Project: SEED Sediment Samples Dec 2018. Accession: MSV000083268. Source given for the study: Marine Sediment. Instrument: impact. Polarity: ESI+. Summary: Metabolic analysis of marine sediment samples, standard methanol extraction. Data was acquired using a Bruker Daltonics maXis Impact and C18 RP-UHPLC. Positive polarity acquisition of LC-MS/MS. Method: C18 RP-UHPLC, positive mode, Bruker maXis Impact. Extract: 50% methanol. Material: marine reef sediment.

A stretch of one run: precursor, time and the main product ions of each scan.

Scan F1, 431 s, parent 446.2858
443.2977 116
444.3085 50
446.2831 999

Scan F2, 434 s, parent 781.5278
80.9475 10
133.0835 12
161.1313 11
241.2142 11
276.2298 270
277.2317 44
303.2297 33
307.2637 16
738.1048 25
738.4368 34
738.7706 18
779.5076 17
779.9556 11
781.5293 999

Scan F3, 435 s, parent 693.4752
158.9625 13
226.9496 13
303.2332 16
437.1958 32
438.2051 8
656.4023 7
668.3976 6
679.7302 6
691.3951 9
693.4771 999

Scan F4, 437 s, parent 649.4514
200.9493 62
307.2568 62
612.3790 78
612.8734 50
646.8809 39
647.3824 69
647.8797 49
649.4517 999

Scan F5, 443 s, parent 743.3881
128.9471 25
158.9641 44
200.9503 26
216.9169 23
226.9478 33
227.2002 23
336.9278 47
404.9177 20
698.7552 35
699.0794 27
699.4188 20
741.4674 41
743.3840 999

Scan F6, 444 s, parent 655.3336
89.0590 7
90.9747 6
158.9669 9
200.9510 10
307.2643 13
363.1718 12
569.3102 6
610.6960 10
611.0297 7
655.3336 999

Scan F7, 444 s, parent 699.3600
158.9619 72
226.9535 70
307.2600 72
640.0442 50
654.7174 63
655.0590 156
655.3900 109
655.7149 50
684.0732 51
697.7539 49
699.3646 999

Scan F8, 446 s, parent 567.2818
90.9761 8
128.9533 5
158.9621 13
200.9525 5
226.9480 12
227.1985 24
567.2811 999

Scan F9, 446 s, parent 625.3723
393.9698 31
413.9737 21
415.9700 23
455.9847 31
475.9955 30
477.9901 52
540.0050 131
541.0068 26
558.0151 44
622.0288 999
623.0331 267
625.3699 202

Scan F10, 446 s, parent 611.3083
89.0586 46
123.1151 60
200.9489 205
307.2617 118
566.6759 96
567.0040 88
567.3295 50
569.3076 48
577.3567 112
580.3553 70
607.8818 136
608.3856 48
609.3668 46
611.3091 999

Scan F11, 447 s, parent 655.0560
158.9656 22
200.9512 22
227.1992 32
307.2599 39
566.6655 19
585.8645 19
610.6920 180
611.0296 159
611.3626 123
611.7011 60
640.3751 32
652.3953 23
653.3866 34
655.0563 999

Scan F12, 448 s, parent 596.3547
81.0682 14
128.9514 21
133.0858 32
166.0875 14
200.9478 39
227.2008 14
305.1560 17
307.2615 48
437.2328 20
525.2964 16
551.9920 51
552.3303 34
552.6562 32
563.3550 15
563.8513 14
564.3615 18
592.8482 14
596.3527 999

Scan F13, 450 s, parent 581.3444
128.9520 31
200.9542 19
302.2444 301
303.2455 66
307.2667 31
481.2560 20
537.3221 45
537.6505 53
548.3248 22
566.6684 22
581.3460 999

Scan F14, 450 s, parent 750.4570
89.0586 14
133.0851 16
263.2353 5
307.2635 55
308.2627 15
684.4168 11
684.9193 7
685.4287 9
714.4278 5
747.4878 8
750.4551 999

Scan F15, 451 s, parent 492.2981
90.9749 73
128.9515 72
243.1199 42
265.0805 45
287.1414 47
375.1930 42
489.3068 110
489.3562 68
489.8059 57
492.2973 999

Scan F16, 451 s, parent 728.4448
89.0599 6
133.0851 16
263.2334 8
307.2618 52
308.2655 10
662.4116 6
662.9099 7
692.4136 6
692.9229 5
724.7615 5
725.4381 6
725.9373 5
728.4418 999

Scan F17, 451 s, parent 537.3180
200.9507 207
226.9493 61
262.9237 95
437.2368 66
537.3186 999

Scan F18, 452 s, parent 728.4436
89.0593 7
95.0845 8
109.1002 6
133.0847 15
200.9518 7
216.9196 5
307.2632 52
308.2645 13
309.2717 7
662.3995 13
662.9063 9
663.4030 6
709.4201 5
709.7578 5
725.4395 9
725.9308 5
728.4429 999

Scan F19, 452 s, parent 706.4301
128.9555 6
133.0840 16
147.1148 6
158.9615 6
226.9493 9
307.2638 55
308.2649 9
309.2799 9
640.3875 8
640.8972 9
670.3987 8
670.9039 5
703.4118 6
703.4599 5
703.9288 5
706.4292 999

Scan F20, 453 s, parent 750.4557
89.0603 7
133.0855 10
216.9261 8
218.9199 7
226.9537 13
307.2631 30
308.2639 7
507.2756 6
684.4178 42
684.9165 46
685.4230 20
714.9286 5
724.7798 6
747.4470 5
747.9424 9
748.4506 12
750.4551 999

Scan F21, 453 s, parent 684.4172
89.0583 11
95.0855 9
128.9514 5
133.0851 29
158.9627 7
200.9498 7
216.9238 9
226.9513 15
227.1983 6
245.2237 6
307.2626 50
308.2686 12
309.2770 6
507.2657 7
618.3824 10
648.8981 5
681.4081 13
681.9213 6
684.4167 999

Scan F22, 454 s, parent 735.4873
305.2444 6
706.4269 20
706.9317 14
733.4590 7
735.4869 999

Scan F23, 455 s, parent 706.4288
80.9468 18
89.0597 22
133.0835 17
158.9620 22
226.9517 28
307.2656 48
437.1854 33
640.3943 57
640.8912 36
647.4350 32
666.0534 24
703.4576 53
704.4603 20
706.4294 999

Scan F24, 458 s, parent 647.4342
158.9639 42
226.9535 31
262.9185 25
305.2523 32
632.0588 27
645.3983 102
645.9012 50
647.4345 999

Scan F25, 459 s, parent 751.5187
750.4506 5
750.9582 11
751.5187 999

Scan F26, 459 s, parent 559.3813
128.9528 30
158.9644 41
216.9199 22
226.9482 24
283.2607 22
556.3967 28
556.6623 46
557.0027 32
557.3442 25
559.3828 999

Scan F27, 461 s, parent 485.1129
128.9515 50
185.1119 39
485.1134 999

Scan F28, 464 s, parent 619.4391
331.9541 9
393.9696 14
413.9792 12
415.9747 9
455.9841 16
475.9959 12
477.9890 26
540.0060 74
558.0172 19
597.0232 6
619.4393 999

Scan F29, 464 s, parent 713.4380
90.9753 13
133.0836 20
158.9618 8
200.9540 9
226.9513 14
281.2527 13
283.2628 26
304.9142 11
307.2617 11
310.9285 14
670.7394 10
677.8882 8
711.4673 48
713.4378 999

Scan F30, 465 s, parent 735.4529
200.9497 119
216.9252 41
226.9535 95
283.2641 105
669.4073 206
669.9092 164
670.4196 129
670.9142 50
672.4143 41
691.4265 56
735.4510 999

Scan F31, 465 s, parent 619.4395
186.9620 11
289.9402 12
291.9401 9
331.9536 18
351.9590 22
353.9568 9
393.9710 44
395.9687 10
411.9836 8
413.9778 22
415.9710 31
455.9870 47
475.9942 53
477.9890 74
540.0060 210
541.0150 18
558.0173 59
596.6940 24
597.0281 30
597.3629 18
597.7010 9
619.4397 999

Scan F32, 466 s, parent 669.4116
90.9760 5
133.0836 6
200.9517 6
283.2628 5
307.2645 15
667.4241 5
669.4117 999

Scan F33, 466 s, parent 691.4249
90.9768 15
128.9523 26
216.9212 40
226.9486 43
264.9280 15
307.2673 24
437.1974 66
438.1961 20
439.1772 59
497.2452 14
625.3826 90
625.8855 30
626.3788 17
689.4085 25
691.4250 999

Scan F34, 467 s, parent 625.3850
307.2632 14
393.9722 15
455.9884 13
475.9941 13
477.9901 26
540.0062 56
541.0096 13
558.0159 20
622.0293 498
623.0323 133
625.3843 999

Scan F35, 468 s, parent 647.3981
151.1494 6
190.9236 5
307.2634 13
505.2824 5
581.3577 16
581.8558 28
582.3571 11
644.0038 7
645.3878 10
647.3972 999

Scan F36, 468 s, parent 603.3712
307.2616 17
308.2667 6
603.3707 999

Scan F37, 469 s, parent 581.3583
307.2630 16
308.2661 6
581.3578 999

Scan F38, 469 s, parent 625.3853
331.9545 29
393.9735 30
413.9783 24
455.9893 24
475.9942 30
477.9895 51
540.0051 113
558.0172 44
559.3442 44
559.8461 31
622.0287 999
623.0307 263
625.3838 402

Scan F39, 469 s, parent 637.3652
158.9634 87
226.9507 76
537.3411 34
537.8344 40
581.3569 31
603.3716 999
603.8719 613
604.3765 250
604.8746 55
634.3908 26
634.4570 60

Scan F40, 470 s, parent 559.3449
307.2621 17
559.3445 999

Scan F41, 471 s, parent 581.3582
128.9518 8
177.1099 6
307.2632 14
515.3213 24
515.8215 17
579.3560 5
581.3581 999

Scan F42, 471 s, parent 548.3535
81.0686 46
89.0578 67
90.9764 30
93.0705 25
95.0853 51
109.0994 39
133.0878 66
135.1162 26
163.1481 29
307.2634 287
308.2636 91
309.2765 34
393.2100 36
437.2376 29
515.3196 999
515.8187 515
516.3204 205
516.8238 34
545.3328 31
545.3962 109
546.3320 34
546.4109 61

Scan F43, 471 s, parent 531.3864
89.0575 106
95.0843 121
123.1167 48
177.1122 53
200.9484 61
240.1091 52
307.2618 543
308.2608 107
309.2720 47
531.3854 999

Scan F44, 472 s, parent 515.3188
95.0829 8
133.0838 5
307.2610 18
515.3185 999

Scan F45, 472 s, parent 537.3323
307.2628 11
537.3314 999

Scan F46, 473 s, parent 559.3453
158.9617 34
216.9226 77
226.9526 40
493.3041 521
493.8071 166
494.3176 40
559.3442 999

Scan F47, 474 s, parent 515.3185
128.9550 7
515.3184 999

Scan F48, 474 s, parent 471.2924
89.0600 8
95.0840 13
109.0983 7
128.9527 15
133.0866 11
140.0756 6
158.9632 7
200.9491 17
243.1240 6
307.2651 41
308.2633 9
375.2058 7
419.2213 7
471.2915 999

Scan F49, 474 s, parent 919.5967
919.5970 999

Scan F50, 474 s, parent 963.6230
226.9532 6
308.2637 5
831.5465 8
832.5446 6
961.6072 8
963.6234 999

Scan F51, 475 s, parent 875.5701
875.5707 999

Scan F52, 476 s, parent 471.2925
200.9478 137
309.2494 160
339.2025 150
471.2926 999

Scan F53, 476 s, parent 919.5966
307.2685 7
787.5148 15
831.5527 6
917.5806 7
919.5959 999

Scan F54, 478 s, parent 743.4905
743.4906 999

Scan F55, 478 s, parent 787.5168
787.5165 999

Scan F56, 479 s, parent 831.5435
140.0641 10
216.9229 11
218.9155 11
226.9508 32
420.8986 8
699.4617 50
700.4704 21
729.7761 11
743.4914 9
828.5295 18
829.5270 9
831.5442 999

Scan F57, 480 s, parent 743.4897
743.4895 999

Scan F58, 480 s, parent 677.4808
81.0675 43
89.0588 77
95.0855 41
99.0445 22
109.0986 69
133.0856 122
151.1462 29
177.1116 36
200.9514 174
226.9500 45
289.2536 44
290.2572 28
307.2618 999
308.2669 174
309.2750 31
336.9253 33
351.2929 22
404.9099 24
611.4232 35
613.3812 84
613.8828 25
674.4294 32

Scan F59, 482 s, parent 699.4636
90.9769 10
158.9604 8
200.9502 11
216.9235 10
226.9487 47
667.4034 8
696.9297 7
697.4587 15
699.4639 999

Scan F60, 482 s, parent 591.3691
95.0833 8
109.0993 20
123.1175 12
133.0829 7
137.1328 7
190.9239 11
200.9516 8
237.1770 8
245.2226 14
283.2620 34
284.2641 9
306.2647 9
307.2616 241
308.2664 48
589.4232 13
591.3692 999
